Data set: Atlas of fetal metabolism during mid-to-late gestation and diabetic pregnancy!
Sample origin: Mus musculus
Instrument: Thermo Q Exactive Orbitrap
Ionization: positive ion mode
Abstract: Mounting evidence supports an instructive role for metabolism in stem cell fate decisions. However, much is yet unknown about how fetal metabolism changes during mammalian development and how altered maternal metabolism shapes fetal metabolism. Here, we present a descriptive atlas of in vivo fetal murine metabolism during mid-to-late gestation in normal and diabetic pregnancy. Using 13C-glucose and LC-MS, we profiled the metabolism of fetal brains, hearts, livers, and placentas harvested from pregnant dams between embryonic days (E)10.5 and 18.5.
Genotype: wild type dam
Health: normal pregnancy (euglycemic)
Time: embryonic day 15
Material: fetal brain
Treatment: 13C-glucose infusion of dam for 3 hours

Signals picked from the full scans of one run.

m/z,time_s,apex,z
139.9775,1144,6.5e3,-
238.1789,1161,6.4e3,-
212.0540,1165,1.1e4,-
118.1201,1165,6.5e3,-
156.9802,1165,6.0e3,-
212.1046,1168,3.1e4,-
212.1368,1168,1.2e4,-
250.0961,1171,7.8e3,-
212.0501,1171,6.9e3,-
500.6996,1171,5.8e3,-
277.1980,1171,4.7e3,-
188.0239,1171,4.6e3,-
418.7543,1175,1.1e4,-
536.6666,1175,7.9e3,-
456.7202,1175,4.7e3,-
376.8008,1175,4.1e3,-
212.0151,1178,2.3e4,-
336.8090,1178,1.9e4,-
290.8307,1178,1.4e4,-
372.7766,1178,1.2e4,-
454.7223,1178,9.3e3,-
250.0911,1178,7.6e3,-
402.7805,1178,6.9e3,-
256.8617,1178,6.7e3,-
520.6921,1178,6.3e3,-
147.1680,1178,5.2e3,-
234.8644,1182,1.9e4,-
332.7872,1182,1.2e4,-
332.8404,1182,1.1e4,-
228.8845,1182,6.1e3,-
384.7918,1182,5.4e3,-
201.1589,1182,5.0e3,-
404.7768,1182,4.7e3,-
150.0261,1182,4.5e3,-
346.8364,1182,4.4e3,-
212.1751,1185,5.2e4,-
250.8423,1185,2.5e4,-
320.8353,1185,1.2e4,-
438.7484,1185,1.0e4,-
212.8511,1185,9.9e3,-
236.8626,1185,8.3e3,-
212.0687,1185,8.2e3,-
294.8848,1185,7.5e3,-
292.8290,1185,7.0e3,-
414.7870,1185,5.8e3,-
374.7739,1185,5.7e3,-
440.7459,1185,4.8e3,-
212.1265,1189,5.0e4,-
238.8902,1189,1.7e4,-
356.8025,1189,1.3e4,-
250.8958,1189,1.0e4,-
410.8177,1189,1.0e4,-
468.2418,1189,5.7e3,-
218.8907,1192,3.0e4,-
274.8571,1192,1.7e4,-
316.8140,1192,1.3e4,-
244.8825,1192,1.0e4,-
428.8205,1192,9.2e3,-
316.8669,1192,9.1e3,-
372.8619,1192,8.9e3,-
422.7739,1192,8.6e3,-
235.9020,1192,7.9e3,-
212.9402,1192,7.6e3,-
212.9110,1192,6.7e3,-
118.0521,1192,6.3e3,-
282.8795,1192,5.5e3,-
212.0114,1196,4.8e4,-
266.8645,1196,2.3e4,-
156.9449,1196,2.0e4,-
328.8642,1196,1.4e4,-
394.8443,1196,1.3e4,-
211.9564,1196,1.2e4,-
220.8888,1196,1.2e4,-
196.8775,1196,1.0e4,-
366.8203,1196,8.7e3,-
200.9346,1196,8.3e3,-
328.8726,1196,7.6e3,-
244.9243,1196,7.3e3,-
128.0703,1196,6.9e3,-
371.9876,1196,5.4e3,-
266.9060,1196,5.3e3,-
180.1013,1196,4.5e3,-
142.0260,1199,3.5e4,-
234.8690,1199,2.5e4,-
272.0317,1199,2.2e4,-
146.9251,1199,1.7e4,-
300.8402,1199,1.3e4,-
258.8833,1199,1.3e4,-
158.9215,1199,1.1e4,-
219.9286,1199,1.1e4,-
235.9560,1199,1.0e4,-
222.9164,1199,1.0e4,-
290.9167,1199,1.0e4,-
278.9110,1199,8.1e3,-
228.0058,1199,7.6e3,-
218.0415,1199,6.0e3,-
322.9011,1199,5.5e3,-
141.1018,1199,4.1e3,-
209.0681,1203,8.6e4,1
184.9194,1203,5.3e4,-
202.9172,1203,2.8e4,-
178.9023,1203,2.3e4,-
136.9458,1203,2.3e4,-
289.9328,1203,2.0e4,-
234.9218,1203,1.2e4,-
204.9148,1203,6.5e3,-
308.8809,1203,6.5e3,-
350.8463,1203,6.4e3,-
313.9324,1203,4.9e3,-
152.9232,1203,4.7e3,-
228.9090,1203,4.6e3,-
153.0501,1203,3.7e3,-
218.8948,1206,2.8e4,-
356.8881,1206,1.3e4,-
250.8905,1206,1.3e4,-
312.8986,1206,1.1e4,-
242.9094,1206,1.1e4,-
390.8756,1206,1.0e4,-
180.9034,1206,1.0e4,-
132.0764,1206,1.0e4,-
434.8659,1206,1.0e4,-
367.9097,1206,9.3e3,-
312.8903,1206,7.0e3,-
184.1327,1206,4.4e3,-
213.0637,1206,4.2e3,-
394.8729,1206,3.8e3,-
171.1199,1206,3.7e3,-
378.8720,1210,1.0e4,-
284.8660,1210,9.7e3,-
438.8371,1213,1.0e4,-
212.1195,1213,7.9e3,-
257.1511,1217,1.7e4,-
220.1768,1217,5.3e3,-
212.0737,1220,1.9e4,-
144.0425,1220,6.3e3,-
278.9268,1220,5.5e3,-
216.1224,1220,5.1e3,-
169.0854,1220,4.7e3,-
199.0136,1220,4.4e3,-
212.1155,1224,1.4e4,-
187.1071,1224,4.0e3,-
128.9532,1227,8.6e4,-
168.9454,1227,4.1e4,-
212.0631,1227,3.9e4,-
161.0496,1227,5.6e3,-
316.9898,1227,5.2e3,-
274.9350,1227,5.0e3,-
212.1772,1231,4.4e4,-
296.9166,1234,6.7e3,-
218.9477,1237,2.0e4,-
162.0700,1237,1.4e4,-
164.9295,1237,1.3e4,-
306.9271,1237,6.6e3,-
292.9068,1237,6.1e3,-
180.9634,1237,6.1e3,-
250.9322,1237,5.9e3,-
220.9243,1237,5.1e3,-
458.8835,1237,5.1e3,-
183.0973,1237,5.0e3,-
263.9594,1237,4.3e3,-
176.1275,1237,3.7e3,-
212.0519,1241,1.6e4,-
206.9430,1241,8.9e3,-
262.9370,1241,7.0e3,-
196.1171,1241,6.2e3,-
118.0524,1241,4.8e3,-
298.9205,1241,4.5e3,-
161.9982,1241,4.2e3,-
200.2003,1241,4.1e3,-
212.0570,1245,3.7e4,-
102.0130,1245,8.1e3,-
203.0057,1245,7.3e3,-
100.0394,1245,3.5e3,-
140.9710,1248,2.4e4,-
84.0811,1248,5.5e3,-
213.0638,1248,5.4e3,-
201.1589,1248,4.5e3,-
212.1297,1252,5.1e4,-
212.0111,1252,4.1e4,-
297.9588,1252,3.0e4,-
228.9498,1252,9.3e3,-
423.1811,1252,5.5e3,-
124.0966,1255,2.6e4,-
145.0183,1255,2.3e4,-
418.8913,1255,2.1e4,1
142.9476,1255,2.1e4,-
212.1383,1255,1.2e4,-
167.0461,1255,9.3e3,-
422.8621,1255,9.0e3,-
159.1012,1255,4.3e3,-
421.3201,1255,4.2e3,-
118.0818,1255,3.4e3,-
178.9681,1258,1.3e4,-
165.0669,1258,1.3e4,-
294.0239,1258,8.4e3,-
184.9607,1258,7.7e3,-
240.0471,1258,6.7e3,-
370.2319,1258,5.3e3,-
175.1072,1258,4.5e3,-
186.0447,1258,4.3e3,-
288.1944,1258,4.1e3,-
359.9204,1262,8.9e3,-
282.9239,1262,6.1e3,-
187.1071,1262,4.8e3,-
335.9055,1262,4.4e3,-
212.0134,1265,5.5e4,-
142.0051,1265,2.1e4,-
226.9355,1265,1.5e4,-
362.8961,1265,1.2e4,-
153.0501,1265,3.8e3,-
212.1745,1269,4.9e4,-
198.0003,1269,3.4e4,-
216.1588,1269,4.2e3,-
273.9588,1272,6.1e4,-
120.0234,1272,1.7e4,-
360.9007,1272,5.6e3,-
299.9549,1272,5.3e3,-
274.9350,1272,4.4e3,-
179.0099,1272,4.3e3,-
116.1069,1272,4.2e3,-
318.9374,1272,3.7e3,-
340.9142,1276,1.9e4,-
406.8857,1276,8.4e3,-
257.9663,1276,7.2e3,-
212.1776,1279,5.1e4,-
274.9428,1279,1.9e4,-
216.0472,1279,1.3e4,-
142.0513,1279,6.1e3,-
275.9769,1279,5.7e3,-
206.1383,1279,4.2e3,-
538.8372,1283,6.0e3,-
281.9693,1283,5.7e3,-
196.9662,1286,1.2e4,-
217.9490,1286,7.3e3,-
245.0190,1286,7.2e3,-
164.0911,1286,6.6e3,-
450.0086,1286,6.5e3,-
205.1177,1286,4.8e3,-
215.0756,1286,4.7e3,-
304.9858,1286,4.0e3,-
296.9247,1290,2.5e4,-
157.0280,1290,1.3e4,-
325.9591,1290,6.9e3,-
445.0533,1290,4.2e3,-
259.9617,1293,5.6e3,-
223.9791,1293,4.7e3,-
286.1999,1293,3.6e3,-
119.0394,1297,1.3e5,-
212.0603,1297,6.3e4,-
195.9822,1297,3.5e4,-
219.9820,1297,3.3e4,-
260.9965,1297,8.5e3,-
384.9037,1297,8.1e3,-
212.1201,1297,7.9e3,-
171.0879,1297,6.1e3,-
200.2003,1297,4.2e3,-
104.0592,1297,4.1e3,-
163.0288,1300,2.3e4,-
277.9563,1300,1.2e4,-
203.9929,1300,6.8e3,-
251.9925,1300,4.4e3,-
201.9721,1300,4.3e3,-
212.1262,1304,6.2e4,-
251.9770,1304,2.3e4,-
257.1516,1304,1.5e4,-
198.9610,1304,6.0e3,-
258.9276,1304,4.0e3,-
172.1690,1304,3.9e3,-
233.9667,1307,1.8e4,-
269.0034,1307,1.7e4,-
275.9556,1307,5.4e3,-
179.0099,1307,4.9e3,-
217.0812,1307,4.8e3,-
200.9501,1307,4.6e3,-
355.9450,1307,4.3e3,-
403.9361,1310,9.4e3,-
222.9455,1310,8.3e3,-
143.0480,1310,7.6e3,-
180.0859,1310,6.6e3,-
375.9236,1310,6.6e3,-
138.0701,1310,6.4e3,-
352.9699,1310,6.1e3,-
82.0141,1310,5.5e3,-
164.0241,1310,5.4e3,-
194.0975,1310,3.9e3,-
298.9205,1310,3.9e3,-
139.0289,1314,1.5e4,-
300.9218,1314,1.2e4,-
337.9390,1314,8.5e3,-
219.9704,1314,6.3e3,-
88.0581,1314,5.1e3,-
171.0523,1314,4.4e3,-
318.9373,1314,4.4e3,-
239.0130,1314,4.3e3,-
185.1531,1314,3.9e3,-
132.0764,1314,3.9e3,-
180.0438,1317,2.9e4,-
199.9793,1317,9.7e3,-
140.0207,1317,7.5e3,-
100.0244,1317,4.9e3,-
197.0162,1321,8.3e4,-
212.0733,1321,1.7e4,-
212.1173,1321,1.5e4,-
180.0022,1321,7.6e3,-
224.0747,1321,5.1e3,-
174.0755,1321,4.7e3,-
125.0191,1321,4.6e3,-
263.9595,1321,4.5e3,-
198.0160,1321,4.3e3,-
180.1013,1321,4.0e3,-
91.0542,1321,3.7e3,-
250.9931,1324,3.7e4,-
212.0519,1324,2.1e4,-
199.9953,1324,1.9e4,-
215.9727,1324,1.4e4,-
212.1393,1324,8.9e3,-
188.0238,1324,5.8e3,-
217.0061,1324,4.5e3,-
159.1011,1324,4.2e3,-
173.0163,1328,3.1e4,-
162.0448,1328,1.5e4,-
95.0397,1328,1.4e4,-
168.0432,1328,1.1e4,-
218.9834,1328,6.1e3,-
190.1433,1328,5.8e3,-
260.9421,1328,5.5e3,-
271.0891,1328,5.2e3,-
341.9365,1328,5.0e3,-
141.1018,1328,4.3e3,-
274.9927,1331,2.9e4,-
212.0574,1331,2.9e4,-
174.0004,1331,2.7e4,-
247.9819,1331,1.2e4,-
155.9896,1331,7.6e3,-
437.9229,1331,7.3e3,-
165.0700,1331,6.7e3,-
205.1176,1331,4.6e3,-
199.0137,1331,4.5e3,-
121.0186,1335,2.8e4,-
156.0021,1335,1.2e4,-
274.9582,1335,7.5e3,-
321.9113,1335,6.7e3,-
118.0054,1335,5.6e3,-
419.8905,1335,4.6e3,-
172.1093,1335,4.4e3,-
212.1141,1338,1.4e4,-
174.0128,1338,8.0e3,-
223.9534,1338,5.9e3,-
191.0268,1338,5.3e3,-
284.9867,1338,4.7e3,-
96.0237,1338,4.3e3,-
112.0756,1338,3.9e3,-
304.9536,1338,3.7e3,-
141.0654,1338,3.7e3,-
212.1750,1342,6.4e4,-
212.1244,1342,3.1e4,-
171.1199,1342,4.4e3,-
445.0530,1342,4.1e3,-
162.0754,1345,8.4e3,-
116.0018,1345,6.2e3,-
347.9799,1345,5.0e3,-
139.0174,1349,1.4e5,-
164.0663,1349,1.2e5,-
212.0619,1349,7.0e4,-
141.0504,1349,4.6e4,-
135.0663,1349,4.3e4,-
97.9915,1349,3.9e4,-
140.9966,1349,1.8e4,-
419.9133,1349,7.2e3,-
437.8964,1349,6.8e3,-
134.0807,1349,5.1e3,-
206.1018,1349,4.9e3,-
84.0447,1349,4.8e3,-
101.0598,1349,4.5e3,-
186.0354,1349,3.9e3,-
184.0562,1349,3.8e3,-
103.0867,1349,3.8e3,-
166.0456,1352,7.7e4,-
182.0230,1352,6.3e4,-
195.9765,1352,1.8e4,-
212.0737,1352,1.6e4,-
147.1680,1352,4.0e3,-
112.0505,1352,3.9e3,-
282.9718,1355,1.2e4,-
223.0496,1355,7.6e3,-
223.9852,1355,5.9e3,-
240.9970,1355,5.4e3,-
186.9434,1359,4.8e4,-
137.9834,1359,4.4e4,-
122.0061,1359,4.1e4,-
120.9721,1359,3.9e4,-
162.9285,1359,3.8e4,-
203.9551,1359,3.0e4,-
136.9494,1359,2.0e4,-
291.0673,1359,1.9e4,-
290.0334,1359,1.8e4,-
163.0323,1359,1.7e4,-
96.9574,1359,1.6e4,-
197.0083,1359,1.4e4,-
268.8922,1359,1.3e4,-
